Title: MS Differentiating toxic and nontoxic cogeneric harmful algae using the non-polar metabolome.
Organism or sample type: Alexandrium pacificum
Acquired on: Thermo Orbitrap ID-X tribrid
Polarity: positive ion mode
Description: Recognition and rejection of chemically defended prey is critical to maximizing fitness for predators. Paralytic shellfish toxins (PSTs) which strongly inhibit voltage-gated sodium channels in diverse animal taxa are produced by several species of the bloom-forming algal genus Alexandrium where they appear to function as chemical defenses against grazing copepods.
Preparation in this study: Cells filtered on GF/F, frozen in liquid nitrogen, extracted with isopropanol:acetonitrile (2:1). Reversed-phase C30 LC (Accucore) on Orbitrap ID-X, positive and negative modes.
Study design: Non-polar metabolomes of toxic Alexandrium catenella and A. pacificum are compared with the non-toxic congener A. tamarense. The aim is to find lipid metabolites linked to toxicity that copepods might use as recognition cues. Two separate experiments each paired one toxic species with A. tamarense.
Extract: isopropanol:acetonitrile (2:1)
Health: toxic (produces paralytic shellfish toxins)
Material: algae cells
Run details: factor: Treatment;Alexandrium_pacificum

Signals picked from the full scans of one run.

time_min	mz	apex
7.23	1403.106	7.9e5
7.24	800.716	3.8e6
7.24	912.765	3.4e6
7.24	861.738	2.8e6
7.24	843.648	2.8e6
7.24	992.849	1.7e6
7.24	1006.865	9.2e5
7.24	1835.412	8.3e5
7.24	1885.427	8.0e5
7.24	894.755	7.7e5
7.25	867.648	2.8e6
7.25	913.620	1.5e6
7.25	1709.364	1.1e6
7.25	896.734	8.9e5
7.25	782.703	8.1e5
7.25	1683.350	7.1e5
7.25	880.761	7.0e5
7.26	850.692	5.2e6
7.26	916.739	4.1e6
7.26	900.708	2.3e6
7.26	1733.366	1.2e6
7.26	930.812	1.2e6
7.26	1759.381	1.0e6
7.26	744.652	9.6e5
7.26	760.622	8.8e5
7.26	946.749	8.6e5
7.27	920.828	1.2e6
7.27	841.690	7.6e5
7.28	938.781	4.7e6
7.28	369.352	8.9e5
7.29	892.730	4.8e6
7.29	906.812	2.5e6
7.29	856.739	2.1e6
7.29	870.755	1.2e6
7.29	832.739	1.2e6
7.29	956.828	1.1e6
7.29	932.828	9.6e5
7.29	1086.818	8.3e5
7.29	791.616	7.4e5
7.29	1407.138	7.4e5
7.29	846.755	7.3e5
7.29	730.614	7.1e5
7.29	921.529	7.1e5
7.29	944.828	6.8e5
7.30	1024.833	5.2e6
7.30	995.710	4.9e6
7.30	945.694	2.9e6
7.30	1096.852	2.6e6
7.30	1018.786	2.4e6
7.30	968.770	2.1e6
7.30	774.661	1.9e6
7.30	1433.153	1.5e6
7.30	882.755	1.4e6
7.30	864.765	1.3e6
7.30	876.729	1.2e6
7.30	919.758	1.2e6
7.30	890.781	9.9e5
7.30	1542.078	7.8e5
7.30	943.736	7.0e5
7.30	698.630	6.8e5
7.31	754.635	2.7e6
7.31	1964.478	8.8e5
7.31	1006.844	7.1e5
7.32	838.728	3.5e6
7.32	737.608	1.7e6
7.32	1110.848	1.2e6
7.32	1124.864	1.0e6
7.32	1045.726	9.8e5
7.32	962.781	9.0e5
7.32	1888.447	6.9e5
7.32	1402.967	3.2e6
7.32	952.739	1.6e6
7.32	1012.796	1.2e6
7.32	1303.364	1.2e6
7.32	843.705	1.1e6
7.32	1086.848	1.1e6
7.32	784.703	9.6e5
7.32	1838.431	9.2e5
7.33	838.750	2.1e6
7.33	784.718	2.1e6
7.33	1304.365	1.6e6
7.33	871.823	1.6e6
7.33	885.839	1.1e6
7.33	720.650	7.6e5
7.34	893.743	1.1e6
7.35	919.679	5.1e6
7.35	1505.153	1.2e6
7.35	1812.416	1.2e6
7.35	1761.397	9.8e5
7.35	1327.063	8.3e5
7.36	876.708	3.4e6
7.36	869.663	2.9e6
7.36	943.758	2.9e6
7.36	800.677	2.0e6
7.36	972.765	1.1e6
7.37	1421.153	5.1e6
7.37	942.755	2.5e6
7.37	908.792	1.6e6
7.37	973.769	1.1e6
7.37	906.776	8.3e5
7.37	1084.851	7.3e5
7.38	1066.786	2.4e6
7.38	882.776	1.5e6
7.39	1473.185	5.3e6
7.39	872.770	3.9e6
7.39	793.632	2.6e6
7.39	816.708	2.0e6
7.40	978.754	3.2e6
7.40	1036.833	3.0e6
7.40	1405.122	2.4e6
7.40	971.710	1.4e6
7.40	846.718	9.4e5
7.41	845.663	3.1e6
7.41	868.739	2.6e6
7.41	1050.849	1.3e6
7.41	1379.106	9.1e5
7.41	1718.351	8.6e5
7.42	1431.137	1.6e6
7.42	1687.380	7.1e5
7.43	946.786	1.7e6
7.43	896.770	1.3e6
7.43	782.723	1.2e6
7.43	1768.367	1.1e6
7.43	1001.780	9.5e5
7.43	897.838	8.9e5
7.44	712.645	3.9e6
7.44	776.677	2.1e6
7.44	1737.397	1.4e6
7.44	810.734	1.2e6
7.44	796.739	8.9e5
7.44	852.708	3.6e6
7.44	1763.412	3.3e6
7.44	1813.427	3.0e6
7.44	1787.413	2.2e6
7.44	969.774	1.8e6
7.44	1713.396	1.7e6
7.44	968.772	1.2e6
7.44	948.765	1.1e6
7.44	1379.383	9.9e5
7.44	1837.429	8.7e5
7.44	1793.371	7.1e5
7.44	1468.061	6.9e5
7.45	826.692	4.4e6
7.45	945.694	3.9e6
7.45	958.786	2.0e6
7.45	939.785	1.9e6
7.45	1863.444	1.1e6
7.45	1487.200	1.0e6
7.45	1435.168	7.8e5
7.45	1518.077	7.3e5
7.45	1770.376	7.1e5
7.46	866.781	3.0e6
7.46	892.796	2.5e6
7.46	972.801	2.2e6
7.46	1461.185	8.6e5
7.46	956.792	8.0e5
7.46	1494.076	7.5e5
7.46	1688.384	7.4e5
7.47	1866.459	7.7e5
7.48	1018.786	3.7e6
7.48	970.786	1.2e6
7.48	810.697	1.0e6
7.48	836.713	8.3e5
7.49	884.771	4.8e6
7.49	898.786	2.7e6
7.49	1544.093	2.7e6
7.49	819.648	1.7e6
7.49	808.739	1.4e6
7.50	738.661	5.3e6
7.50	786.734	4.8e6
7.50	1062.849	3.7e6
7.50	764.677	3.2e6
7.50	873.838	3.0e6
7.50	997.726	2.0e6
7.50	887.854	2.0e6
7.50	1076.864	1.9e6
7.50	940.797	1.7e6
7.50	1430.999	1.2e6
7.50	1106.838	1.0e6
7.50	950.803	9.8e5
7.50	793.690	8.8e5
7.50	822.755	8.8e5
7.50	842.724	8.3e5
7.50	834.755	7.4e5
7.51	1419.138	1.3e6
7.51	1591.175	1.2e6
7.51	792.687	1.0e6
7.51	1020.880	7.9e5
7.51	735.591	7.4e5
7.52	828.707	7.1e5
7.53	937.870	5.1e6
7.53	897.695	1.8e6
7.53	921.774	9.0e5
7.54	1444.062	2.8e6
7.54	895.758	2.3e6
7.54	934.844	1.5e6
7.54	1716.416	1.4e6
7.54	960.859	1.2e6
7.54	922.786	1.1e6
7.54	948.859	9.2e5
7.55	890.781	3.7e6
7.55	976.833	2.8e6
7.55	1027.852	2.6e6
7.55	945.775	2.0e6
7.55	1791.443	1.7e6
7.55	970.786	1.2e6
7.55	1228.969	9.9e5
7.55	1721.372	8.3e5
7.55	1770.384	8.3e5
7.55	864.766	4.8e6
7.55	1765.429	2.4e6
7.55	1815.444	2.0e6
7.55	1841.459	1.5e6
7.55	1290.406	7.2e5
7.55	982.777	7.0e5
7.56	1470.077	2.8e6
7.56	1689.397	2.1e6
7.56	980.770	2.0e6
7.56	848.734	1.8e6
7.56	1715.412	1.6e6
7.56	1044.802	1.6e6
7.56	849.738	1.6e6
7.56	1475.200	1.5e6
7.56	1639.380	1.5e6
7.56	1694.353	7.7e5
7.57	1563.350	1.4e6
7.57	1501.216	1.2e6
7.57	1714.401	8.6e5
7.57	1744.368	6.9e5
7.58	818.724	3.7e6
7.58	1739.413	1.6e6
7.58	846.754	1.2e6
7.58	1587.350	9.5e5
7.59	898.786	4.1e6
7.59	904.739	3.9e6
7.59	954.755	3.3e6
7.59	1613.366	3.0e6
7.59	981.774	1.6e6
7.59	1663.382	1.5e6
7.59	1638.370	1.2e6
7.59	495.441	1.1e6
7.59	1618.322	1.1e6
7.59	930.776	1.0e6
7.59	1668.337	8.5e5
7.59	872.770	7.0e5
7.60	802.692	2.8e6
7.60	898.750	2.4e6
7.60	869.743	2.3e6
7.60	828.708	2.1e6
7.60	726.661	1.8e6
7.60	819.648	1.7e6
7.60	1108.854	1.0e6
7.60	870.745	9.4e5
7.60	752.677	9.4e5
7.60	904.760	8.6e5
7.61	1407.138	2.8e6
7.61	995.789	1.7e6
7.61	866.781	1.5e6
7.61	812.734	1.4e6
7.61	896.771	1.1e6
7.62	1520.093	1.4e6
7.63	1459.169	3.3e6
7.64	736.718	5.0e6
7.64	921.774	2.6e6
7.64	920.771	2.6e6
7.64	1772.399	7.3e5
7.65	971.780	4.5e6
7.65	1052.864	4.5e6
7.65	823.823	3.3e6
7.65	1817.459	2.7e6
7.65	1515.232	2.5e6
7.65	837.839	2.2e6
7.65	1843.475	1.4e6
7.65	1020.802	1.4e6
7.65	1742.432	1.4e6
7.65	1791.444	1.1e6
7.65	949.805	1.0e6
7.65	999.821	8.3e5
7.65	1822.415	7.6e5
7.65	963.684	6.8e5
7.66	1489.216	4.0e6
7.66	973.725	2.4e6
7.66	1767.443	2.3e6
7.66	1867.475	1.6e6
7.66	1455.032	1.4e6
7.66	1893.491	1.4e6
7.66	996.801	1.3e6
7.66	778.692	1.1e6
7.66	878.724	2.0e6
7.66	772.649	1.9e6
7.66	1484.093	1.5e6
7.66	1159.873	7.3e5
7.67	1458.077	2.3e6
7.67	1120.833	2.2e6
7.67	1496.093	2.1e6
7.67	1132.854	1.7e6
7.67	812.713	7.2e5
7.67	1525.421	6.8e5
7.68	1498.410	4.0e6
7.68	1747.387	8.2e5
7.69	821.663	4.9e6
7.69	847.679	3.0e6
7.69	1615.382	1.4e6
7.69	874.749	8.1e5
7.69	1647.355	7.5e5
7.70	926.817	5.3e6
7.70	1572.124	2.5e6
7.70	854.724	2.5e6
7.70	845.733	2.2e6
7.70	890.781	2.1e6
7.70	788.749	1.6e6
7.70	1546.108	1.2e6
7.70	872.770	1.1e6
7.70	875.854	8.9e5
7.71	1667.412	1.8e6
7.71	1693.425	1.3e6
7.71	925.805	1.1e6
7.71	1038.885	8.5e5
7.71	875.701	7.7e5
7.71	1459.032	6.9e5
7.72	1717.429	2.7e6
7.72	896.771	2.7e6
7.72	1743.443	2.0e6
7.72	752.692	1.8e6
7.73	1769.459	5.3e6
7.73	991.843	3.1e6
7.73	1793.459	1.5e6
7.73	975.820	1.5e6
7.73	1110.870	1.2e6
7.73	959.782	1.1e6
7.73	972.837	9.0e5
7.73	960.802	8.3e5
7.73	766.708	8.1e5
7.73	1448.172	7.5e5
7.74	902.760	5.2e6
7.74	1845.490	3.4e6
7.74	804.708	2.4e6
7.74	999.741	1.5e6
7.74	1874.446	1.3e6
7.74	798.718	1.3e6
7.74	1824.431	1.3e6
7.74	956.771	1.3e6
7.74	682.614	1.2e6
7.74	1584.339	1.1e6
7.74	573.488	8.9e5
7.74	1146.849	6.8e5
7.75	1692.417	1.9e6
7.75	1641.397	1.9e6
7.75	173.449	1.9e6
7.75	1022.817	1.6e6
7.75	940.797	1.5e6
7.75	894.812	1.2e6
7.75	753.695	1.1e6
7.75	950.729	7.5e5
7.76	997.795	4.4e6
7.76	1919.506	4.0e6
7.76	1895.506	3.7e6
7.76	1078.880	3.6e6
7.76	824.770	2.9e6
7.76	1028.864	2.8e6
7.76	947.779	2.6e6
7.76	974.817	2.3e6
7.76	880.739	2.0e6
7.76	173.448	1.8e6
7.76	855.727	1.5e6
7.76	973.805	1.4e6
7.76	745.632	1.3e6
7.76	665.587	1.1e6
7.76	1111.873	1.0e6
7.76	941.827	1.0e6
7.76	1463.320	9.4e5
7.76	1591.382	8.6e5
7.77	837.774	2.4e6
7.77	946.787	2.4e6
7.77	1946.525	2.3e6
7.77	1025.836	1.9e6
7.77	1024.833	1.8e6
7.77	623.504	1.0e6
7.77	495.441	8.6e5
7.77	836.770	2.3e6
7.77	896.761	1.4e6
7.77	850.786	1.1e6
7.78	1134.870	4.8e6
7.78	1055.874	1.9e6
7.78	881.743	1.3e6
7.78	1446.077	1.3e6
7.78	986.817	1.2e6
7.78	672.596	1.1e6
7.78	895.816	8.6e5
7.78	1011.820	6.9e5
7.79	906.755	1.9e6
7.79	1694.431	1.5e6
7.79	998.808	1.3e6
7.79	1000.745	1.2e6
7.79	762.734	8.8e5
7.79	1441.442	8.0e5
7.80	768.699	1.5e6
7.80	851.789	9.6e5
7.80	1617.398	9.4e5
7.80	1439.445	7.4e5
